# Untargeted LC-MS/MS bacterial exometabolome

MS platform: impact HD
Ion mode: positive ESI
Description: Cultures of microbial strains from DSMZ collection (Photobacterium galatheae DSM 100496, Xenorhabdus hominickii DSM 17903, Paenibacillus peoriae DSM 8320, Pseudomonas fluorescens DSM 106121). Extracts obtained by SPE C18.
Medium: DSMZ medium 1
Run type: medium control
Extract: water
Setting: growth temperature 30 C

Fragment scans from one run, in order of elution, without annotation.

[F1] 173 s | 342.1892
72.0295:462
83.9970:533
86.0492:630
104.9902:252
110.0285:156
132.0648:256
159.9945:150
163.0434:235
183.0843:999
197.1015:303
229.1322:159
248.0387:264
275.0319:154
277.0629:156

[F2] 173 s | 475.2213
86.0490:999
120.0409:649
132.0643:313
136.0396:240
171.0462:752
197.0657:388
197.1005:277
201.0973:843
203.0396:234
219.0543:498
225.1000:240
229.1308:764
231.0387:360
316.1373:278

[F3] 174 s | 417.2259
83.9969:150
86.0491:999
129.0642:200
132.0640:276
143.0822:566
144.0847:120
145.0266:123
159.0579:225
171.0809:141
183.0836:134
188.0437:181
201.0971:349
202.1001:105
247.1095:110

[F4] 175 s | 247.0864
115.0132:90
118.0252:264
130.0274:361
132.0433:470
142.0296:210
143.0383:103
144.0452:194
146.0253:773
159.0591:999
160.0444:66
160.0622:96
170.0290:317
188.0421:494
189.0450:65

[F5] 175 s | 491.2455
70.0139:301
120.0410:654
159.0593:247
183.0834:206
188.0429:298
199.0809:711
201.0752:352
217.1084:398
227.0799:811
229.0947:488
245.1054:266
247.0875:243
344.1697:999
345.1718:225

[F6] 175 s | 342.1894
72.0303:258
83.9962:320
86.0490:725
104.9907:165
110.0298:145
120.0396:98
132.0648:299
138.0544:181
155.0847:99
163.0426:117
183.0833:999
184.0865:122
197.1005:111
230.0266:85

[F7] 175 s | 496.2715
70.0138:438
120.0410:234
159.0599:157
166.0549:210
183.0480:163
183.1205:999
184.1253:156
188.0423:274
201.0758:172
238.0955:162
247.0876:159
266.0941:938
351.1902:929
352.1925:216

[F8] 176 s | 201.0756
98.9311:999
99.9350:34
116.0093:31
116.9442:705
117.0143:67
130.0257:159
132.0437:355
134.9594:616
142.0275:41
152.9744:351
159.0599:283
160.9688:66
185.9648:37
187.9948:32

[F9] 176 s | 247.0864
115.0132:57
118.0252:279
130.0275:340
132.0436:439
142.0295:215
143.0365:112
144.0452:227
146.0251:795
159.0590:999
160.0436:63
160.0609:113
170.0290:290
188.0424:474
189.0459:55

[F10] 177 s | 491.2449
70.0136:303
86.0499:282
120.0410:894
159.0576:215
188.0419:338
199.0810:821
201.0970:691
217.1086:292
227.0793:900
229.0960:755
245.1051:370
344.1684:999
345.1720:246
491.2451:241

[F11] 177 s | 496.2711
70.0138:534
86.0488:262
120.0413:608
159.0590:287
166.0555:508
169.0289:206
183.1201:999
188.0413:481
201.0761:234
238.0966:178
266.0953:965
267.0970:232
279.1545:253
351.1918:662

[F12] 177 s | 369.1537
86.0495:194
96.9826:207
112.9821:163
120.0411:275
150.0587:103
156.0681:149
164.0392:105
164.0773:87
166.0557:990
180.0720:96
182.0896:178
210.0501:999
226.0844:254
325.1631:166

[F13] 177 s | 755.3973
86.0492:186
120.0417:157
167.0507:131
212.0765:840
226.0949:155
229.1327:999
230.1346:183
316.1372:148
343.1862:114
415.2094:151
427.2403:170
440.2428:728
441.2432:339
507.2451:111

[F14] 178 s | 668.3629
70.0140:62
167.0501:72
184.0798:131
195.0478:54
201.0964:118
212.0779:581
213.0813:47
229.1318:999
230.1344:99
309.1290:62
326.1565:64
343.1837:77
440.2430:414
441.2470:134

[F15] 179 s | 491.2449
70.0135:185
86.0491:188
102.0120:224
120.0410:585
183.0845:195
197.1017:237
199.0824:493
201.0962:999
217.1078:312
227.0800:510
229.0948:489
243.1090:268
245.1069:225
344.1703:746

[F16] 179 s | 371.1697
86.0492:501
96.9842:346
112.9826:288
136.0762:220
150.0569:284
156.0688:278
164.0752:299
166.0558:411
168.0703:672
180.0722:612
182.0889:641
208.0709:263
212.0662:426
226.0835:999

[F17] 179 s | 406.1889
83.9969:115
84.0332:95
86.0489:377
102.0112:112
110.0287:67
120.0409:256
129.0642:67
132.0658:60
136.0383:999
137.0419:98
197.1007:54
202.0600:105
215.1148:112
247.0864:258

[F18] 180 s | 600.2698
86.0489:438
102.0116:615
150.0245:270
181.0676:554
197.1017:739
209.0669:650
215.1141:545
263.1222:152
310.1251:203
338.1211:999
339.1247:200
423.2156:526
424.2206:114
451.2112:135

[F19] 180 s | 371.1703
86.0490:503
112.9823:433
123.9997:297
150.0570:425
154.0168:286
156.0693:277
164.0751:370
166.0548:999
168.0706:761
180.0724:479
182.0887:416
194.0522:377
212.0668:693
226.0835:706

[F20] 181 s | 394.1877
86.0495:172
110.0295:68
120.0414:999
130.0258:118
141.0672:74
148.9881:81
156.0671:85
166.0545:99
175.0571:95
190.0560:71
201.0964:509
202.1004:67
235.0857:427
349.1621:73

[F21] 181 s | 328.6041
70.0125:62
83.0363:65
83.9959:84
86.0501:125
95.0433:91
104.9884:116
110.0308:58
120.0412:121
130.0241:91
149.0255:999
188.8995:52
201.0789:54
217.0601:62
281.0075:55

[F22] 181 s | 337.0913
70.0138:249
84.0338:164
110.0295:999
120.0412:392
129.0655:327
147.0790:122
155.0870:71
197.9482:85
217.1103:115
218.0826:80
244.1411:283
249.0788:77
266.1425:124
337.0902:148

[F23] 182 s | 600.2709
86.0494:597
102.0114:656
120.0420:303
150.0250:298
181.0678:533
197.1006:477
209.0659:698
215.1144:579
229.0958:252
243.1118:244
263.1232:235
310.1250:244
338.1222:999
423.2132:417

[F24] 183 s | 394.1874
86.0487:148
110.0283:51
120.0414:999
121.0432:70
129.0656:74
130.0252:83
136.0388:50
148.9895:99
149.0272:55
156.0682:89
189.0733:57
201.0970:284
235.0865:285
236.0895:58

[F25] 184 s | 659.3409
120.0417:133
141.0669:230
169.0663:395
199.0798:180
217.1089:89
227.0791:394
228.0825:66
229.0947:138
245.1035:104
316.1504:80
344.1693:999
345.1722:154
491.2456:123
659.3398:276

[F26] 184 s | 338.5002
70.0139:257
84.0332:233
102.0127:113
110.0298:999
120.0426:109
129.0637:182
130.0477:122
147.0784:347
215.9615:107
217.1055:221
226.1299:108
244.1428:729
248.1320:141
266.1389:150

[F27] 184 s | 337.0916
70.0129:155
84.0328:159
110.0296:999
120.0414:248
129.0640:234
130.0486:131
136.0381:90
147.0776:147
197.9477:96
244.1447:238
248.1289:103
266.1437:159
313.1721:132
337.0902:144

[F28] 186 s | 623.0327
331.9399:84
351.9475:55
393.9622:159
413.9675:109
415.9641:120
455.9803:155
457.9754:45
475.9879:158
477.9837:287
478.9819:40
540.0026:855
541.0060:93
558.0146:292
623.0315:999

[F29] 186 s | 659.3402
120.0412:106
141.0671:179
169.0664:354
199.0809:166
217.1069:95
227.0803:375
229.0948:151
245.1028:97
247.1084:77
316.1504:115
344.1693:999
345.1725:190
491.2455:162
659.3383:273

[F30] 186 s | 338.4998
70.0137:262
84.0336:115
110.0291:999
120.0403:216
129.0635:460
130.0486:140
147.0766:185
184.0781:126
217.1080:201
226.1057:110
240.1057:113
244.1449:544
266.1393:171
313.1680:131

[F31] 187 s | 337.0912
70.0122:177
84.0340:285
110.0304:999
111.0342:150
120.0402:192
129.0637:145
147.0776:236
168.0828:130
215.9622:152
217.1086:98
244.1443:605
266.1420:123
292.9668:149
337.0909:210

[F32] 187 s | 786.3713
86.0504:96
213.0617:470
217.1092:93
227.0772:143
229.1319:999
230.1320:189
284.1067:201
344.1706:522
346.1113:151
459.2008:127
487.1757:347
488.1785:148
512.2650:146
588.3053:133

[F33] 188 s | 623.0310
289.9256:66
331.9393:81
351.9478:62
393.9622:128
413.9667:98
415.9625:82
455.9815:133
457.9777:42
475.9882:170
477.9837:315
540.0031:809
541.0054:67
558.0142:257
623.0317:999

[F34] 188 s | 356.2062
83.9972:325
86.0490:999
102.0114:52
110.0289:85
116.9438:53
120.0409:87
129.0287:417
130.0308:70
132.0649:416
156.0494:59
169.1027:44
197.1020:960
198.1026:50
292.9675:55

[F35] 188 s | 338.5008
70.0133:627
84.0334:359
110.0296:999
120.0417:206
129.0634:313
130.0485:357
147.0789:395
197.9458:222
217.1125:216
244.1451:856
245.1452:282
274.1352:213
292.9699:205
313.1700:212

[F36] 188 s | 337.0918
70.0135:245
84.0329:262
110.0294:999
111.0329:100
116.9452:81
120.0412:178
129.0646:230
130.0475:149
147.0797:110
197.9473:74
215.9560:108
217.1100:108
244.1444:316
266.1392:100

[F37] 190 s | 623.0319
289.9274:46
331.9410:74
351.9478:72
393.9608:166
413.9662:99
415.9626:109
455.9802:138
457.9784:42
475.9883:172
477.9842:305
540.0031:777
541.0049:73
558.0150:274
623.0322:999

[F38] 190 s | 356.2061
83.9958:338
84.0313:73
86.0489:999
87.0546:56
102.0094:58
110.0283:86
129.0254:146
132.0644:274
141.0326:116
163.0428:102
197.1015:915
198.1062:82
225.1032:77
292.9715:65

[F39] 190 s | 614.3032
86.0493:284
102.0108:476
132.0647:391
136.0405:149
197.1013:999
225.1011:664
226.1028:188
241.0603:343
243.1113:708
244.1098:304
259.0715:639
261.1240:222
354.1528:565
355.1588:165

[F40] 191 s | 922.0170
102.0104:18
126.0141:20
213.0640:20
214.0696:22
215.1154:22
229.1298:136
230.1376:26
244.1069:22
435.1487:17
503.1721:20
568.2518:18
628.2605:18
919.3877:20
922.0162:999

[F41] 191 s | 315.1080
70.0129:43
98.9310:179
104.9907:463
110.0293:119
116.9456:90
134.9589:78
149.0258:999
150.0307:48
152.9724:82
194.9733:128
196.9804:39
212.9875:121
221.0725:40
249.0660:39

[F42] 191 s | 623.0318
289.9261:50
331.9398:88
351.9474:61
393.9594:172
413.9665:144
415.9643:139
455.9803:166
475.9871:198
477.9820:344
540.0027:881
541.0045:94
558.0139:336
559.0181:46
623.0316:999

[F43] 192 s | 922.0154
86.0493:25
120.0429:48
155.0472:33
197.0973:21
228.1041:22
229.1295:133
230.1361:22
235.0876:25
244.1105:36
341.1699:25
599.2377:18
657.3172:20
789.9939:42
922.0169:999

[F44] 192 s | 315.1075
84.0324:63
86.0480:56
98.9311:111
104.9904:376
105.9937:69
110.0298:95
116.9466:116
134.9607:78
149.0254:999
150.0294:78
152.9724:60
194.9732:172
196.9871:54
212.9877:70

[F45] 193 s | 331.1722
84.0329:42
86.0495:42
104.9909:229
105.9943:43
110.0293:39
129.0166:252
149.0255:999
150.0290:47

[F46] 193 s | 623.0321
289.9266:55
331.9388:91
351.9460:85
393.9611:152
413.9681:103
415.9636:117
455.9806:156
457.9763:48
475.9879:195
477.9845:322
540.0029:817
541.0034:103
558.0150:328
623.0323:999

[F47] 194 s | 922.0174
171.0491:22
202.1014:19
211.1180:19
229.1320:158
230.1280:28
326.1689:18
385.1760:17
442.2224:18
485.2373:20
544.2154:20
572.2206:17
609.2945:17
677.9857:29
922.0170:999

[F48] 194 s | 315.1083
70.0153:35
84.0344:35
98.9311:123
104.9903:428
110.0305:118
134.9590:113
141.0618:37
149.0252:999
150.0291:114
156.0435:54
194.9749:174
212.9826:93
271.0840:35
292.9622:37

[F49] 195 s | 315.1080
86.0477:34
98.9292:76
104.9917:339
110.0292:114
116.9458:123
134.9587:103
149.0256:999
150.0276:128
176.9595:96
194.9722:152
292.9728:34

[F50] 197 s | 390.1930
83.9971:125
86.0492:262
103.0113:57
110.0301:91
120.0409:999
121.0445:66
132.0651:113
148.9893:217
149.9929:48
154.9520:45
166.0544:120
186.0630:108
197.1010:47
231.0897:280

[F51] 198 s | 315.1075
70.0145:51
98.9313:88
104.9915:317
110.0279:92
116.9471:104
129.0643:60
134.9587:117
149.0247:999
150.0289:82
152.9711:59
176.9602:49
194.9713:199
212.9861:96
235.0959:49

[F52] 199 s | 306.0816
103.0108:481
107.0067:173
112.9835:295
120.0408:696
167.0431:150
168.0009:105
168.0496:469
170.0659:255
183.0391:94
186.0622:299
196.0481:999
197.0541:182
198.0623:260
214.0616:828

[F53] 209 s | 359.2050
72.0308:65
86.0487:245
101.0157:91
104.9910:550
110.0266:87
129.0163:999
129.0663:106
130.0132:106
132.0650:64
152.9718:52
163.0454:730
164.0495:100
182.0880:55
200.1028:104

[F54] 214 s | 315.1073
98.9312:130
104.9903:464
105.0254:35
110.0295:118
116.9464:120
134.9588:57
149.0256:999
150.0293:160
152.9756:56
176.9608:72
194.9727:134
208.9369:38
212.9845:115
268.0782:35

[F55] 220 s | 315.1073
98.9306:279
104.9908:240
110.0291:88
116.9472:89
149.0248:999
150.0269:113
156.0431:83
172.9219:68
176.9582:85
190.9258:53
194.9717:139
195.0055:50
212.9875:72
292.9672:72

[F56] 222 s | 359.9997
84.0324:95
86.0509:113
104.9492:57
104.9908:431
105.9949:55
110.0282:58
163.0434:999
209.0723:61
236.9431:63
274.9598:86
292.9683:221
310.1025:54

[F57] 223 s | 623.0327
331.9397:84
351.9465:77
393.9609:174
413.9671:103
415.9616:121
455.9810:140
457.9777:54
475.9886:171
477.9836:309
540.0031:829
541.0030:95
558.0149:277
559.0226:48
623.0322:999

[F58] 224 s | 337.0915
70.0142:212
84.0333:213
98.9321:101
104.0096:114
110.0288:999
120.0403:116
129.0644:290
147.0767:139
155.0628:111
197.9469:223
215.9602:462
244.1440:309
292.9690:229
337.0929:458

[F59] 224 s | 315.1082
86.0491:47
98.9316:163
104.9909:306
116.9456:67
134.9582:72
149.0253:999
150.0285:161
156.0434:30
157.0770:33
176.9590:48
194.9728:139
212.9857:61
215.9614:34

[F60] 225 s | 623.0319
331.9396:64
351.9472:64
353.9446:48
393.9623:105
413.9680:101
415.9642:83
455.9805:112
457.9785:43
475.9884:149
477.9843:262
540.0037:722
541.0059:76
558.0138:237
623.0320:999

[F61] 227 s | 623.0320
289.9270:57
331.9387:84
351.9477:67
393.9613:157
413.9691:143
415.9651:127
455.9809:195
457.9802:53
475.9877:225
477.9849:333
540.0037:924
541.0052:112
558.0153:336
623.0319:999

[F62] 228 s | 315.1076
98.9314:182
104.9905:418
110.0288:116
116.9458:145
129.0665:66
134.9566:84
149.0261:999
150.0302:138
152.9716:61
156.0474:36
176.9578:41
194.9723:118
212.9843:79
292.9685:121

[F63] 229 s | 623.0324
289.9274:45
331.9377:69
351.9464:60
393.9607:158
413.9686:90
415.9633:137
455.9810:170
457.9796:53
475.9894:173
477.9836:287
540.0035:790
541.0050:92
558.0142:258
623.0317:999

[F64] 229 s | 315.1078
98.9328:61
104.9910:416
105.9950:52
110.0300:59
116.9467:87
134.9586:75
149.0255:999
150.0278:87
152.9730:60
156.0510:52
176.9612:62
194.9722:178
212.9841:61
292.9705:52

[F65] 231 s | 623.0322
331.9373:78
351.9471:68
353.9423:46
393.9607:184
413.9683:108
415.9631:112
455.9805:153
457.9764:54
475.9882:164
477.9840:310
540.0032:841
541.0035:89
558.0135:298
623.0319:999

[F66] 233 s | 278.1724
91.0079:422
105.0267:550
117.0297:609
155.0519:491
178.0476:333
179.0558:304
191.0569:999
192.0640:244
203.0591:261
204.0668:278
205.0750:501
218.0841:656
233.1097:923
278.1721:514

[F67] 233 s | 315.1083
70.0139:49
84.0300:53
98.9308:154
104.9903:418
110.0292:56
116.9449:104
134.9594:61
149.0255:999
150.0294:92
176.9579:80
194.9736:130
197.9553:47
212.9865:68
292.9666:45

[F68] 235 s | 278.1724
91.0085:420
105.0270:574
117.0295:725
155.0520:449
178.0477:263
179.0555:362
191.0574:999
192.0637:242
203.0592:272
204.0668:328
205.0745:559
218.0848:675
233.1100:772
278.1722:346

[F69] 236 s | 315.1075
98.9316:342
104.9906:635
105.9955:82
110.0291:88
129.0653:73
134.9607:145
149.0256:999
150.0292:213
176.9592:118
194.9705:228
196.9753:46
212.9846:97
234.9342:45
292.9658:79

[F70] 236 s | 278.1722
91.0084:417
105.0271:570
117.0296:611
129.0318:269
155.0520:379
179.0554:373
191.0577:999
192.0628:268
203.0593:267
204.0666:340
205.0750:497
218.0845:666
233.1097:775
278.1725:361

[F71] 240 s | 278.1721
91.0084:630
105.0277:661
117.0298:784
129.0321:281
155.0518:481
178.0478:286
179.0552:388
191.0577:999
192.0639:306
204.0671:325
205.0754:633
218.0849:729
233.1097:868
278.1718:367

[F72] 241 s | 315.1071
98.0521:49
98.9313:66
104.9906:487
105.9933:48
110.0278:52
116.0309:37
116.9453:44
149.0256:999
150.0274:94
152.9740:46
158.0842:57
176.9592:57
194.9712:127
212.9805:44

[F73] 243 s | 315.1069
98.9308:45
104.9899:220
105.9956:34
116.9455:107
149.0250:999
150.0300:60
194.9749:101
197.9465:34
212.9857:49

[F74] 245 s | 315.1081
95.0405:49
98.9302:94
104.9900:307
105.9956:71
134.9603:96
149.0250:999
150.0306:133
152.9734:50
158.0853:38
176.9572:51
194.9720:51
195.1123:52
256.2429:45
292.9682:49

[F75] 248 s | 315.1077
84.0351:62
97.0193:44
98.9298:204
104.9917:270
116.9462:111
134.9596:59
149.0262:999
150.0304:123
176.9592:99
190.9266:57
194.9729:76
212.9830:56
249.0452:58
274.9578:52

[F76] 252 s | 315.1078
86.9989:45
91.0069:44
98.9307:178
104.9909:434
105.9958:38
110.0292:73
116.9436:61
149.0250:999
150.0286:137
152.9727:76
164.8965:40
176.9571:67
194.9700:40
212.9830:38

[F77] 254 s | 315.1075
98.9312:129
104.9902:537
105.9952:74
116.9453:133
134.9589:101
135.0818:56
149.0250:999
150.0291:97
152.9785:67
158.9755:82
194.9758:81
212.9829:62
235.1073:48

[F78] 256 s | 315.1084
95.0408:43
98.9311:126
104.9915:383
110.0326:52
116.9455:90
149.0258:999
150.0281:68
151.0278:38
152.9104:44
152.9731:39
156.0478:53
176.9622:68
194.9727:96
212.9856:77

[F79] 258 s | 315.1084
98.9310:117
104.9908:230
105.9928:37
110.0300:54
149.0256:999
150.0252:65
194.9712:71
212.9884:50

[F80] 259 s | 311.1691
107.0069:42
111.0026:117
125.0206:75
135.0061:33
153.0206:205
154.0237:38
181.0208:73
181.0936:67
191.0768:144
209.0914:999
210.0949:108
237.0911:116

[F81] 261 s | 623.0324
287.9295:47
331.9395:74
351.9500:51
393.9607:167
413.9672:99
415.9641:107
455.9815:120
457.9741:46
475.9876:174
477.9822:320
540.0038:790
541.0045:91
558.0157:328
623.0321:999

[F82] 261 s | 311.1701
83.0005:60
98.9316:64
104.9902:63
111.0035:135
121.0613:63
124.9882:48
149.0265:122
153.0210:270
181.0195:39
181.0909:97
191.0802:171
209.0913:999
210.0968:81
237.0891:111

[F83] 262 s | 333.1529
98.9298:38
104.9893:186
123.0429:53
149.0249:999
150.0285:136
176.0503:43
179.9394:38
194.9723:37
215.9521:37
331.1560:35
331.1912:46
333.1526:142

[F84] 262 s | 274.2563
70.0138:43
81.0247:37
85.0519:45
88.0298:203
98.9305:127
102.0478:47
106.0442:135
116.9458:44
120.0436:40
134.9615:40
154.0422:37
179.0292:39
256.2419:198
274.2549:999

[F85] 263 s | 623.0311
289.9279:46
331.9409:63
351.9450:43
393.9600:121
413.9673:84
415.9633:103
455.9805:108
475.9867:152
477.9830:293
478.9838:38
540.0027:791
541.0076:97
558.0135:281
623.0324:999

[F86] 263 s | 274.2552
70.0121:47
88.0285:151
98.9296:81
106.0437:68
134.9604:76
152.9694:69
161.0613:51
212.2134:72
256.2426:65
257.2458:108
274.2563:999

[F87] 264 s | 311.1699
69.0184:60
111.0055:77
111.0383:60
125.0212:103
149.0247:78
152.9127:50
153.0234:251
191.0810:185
192.0883:53
209.0915:999
210.0968:131
227.0089:55
237.0906:87

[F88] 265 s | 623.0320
289.9271:61
331.9381:67
351.9465:69
393.9599:161
413.9693:134
415.9630:109
455.9801:185
457.9727:46
475.9886:198
477.9840:381
540.0029:864
541.0049:98
558.0142:344
623.0319:999

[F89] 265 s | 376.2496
126.0159:31
208.1188:42
209.1025:140
210.1055:22
218.1049:58
219.0883:22
275.1569:75
292.1852:267
293.1707:140
294.1721:23
302.1703:236
303.1731:58
358.2360:40
376.2489:999

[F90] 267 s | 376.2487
125.0302:30
126.0167:30
208.1191:70
209.1029:198
210.1025:22
218.1056:75
275.1562:86
292.1844:333
293.1684:158
294.1718:29
302.1714:277
303.1747:57
358.2431:40
376.2482:999

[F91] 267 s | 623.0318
289.9265:57
331.9405:58
351.9502:70
393.9601:140
413.9694:104
415.9643:85
455.9808:102
475.9876:140
477.9839:249
478.9843:44
540.0025:728
541.0071:73
558.0151:255
623.0326:999
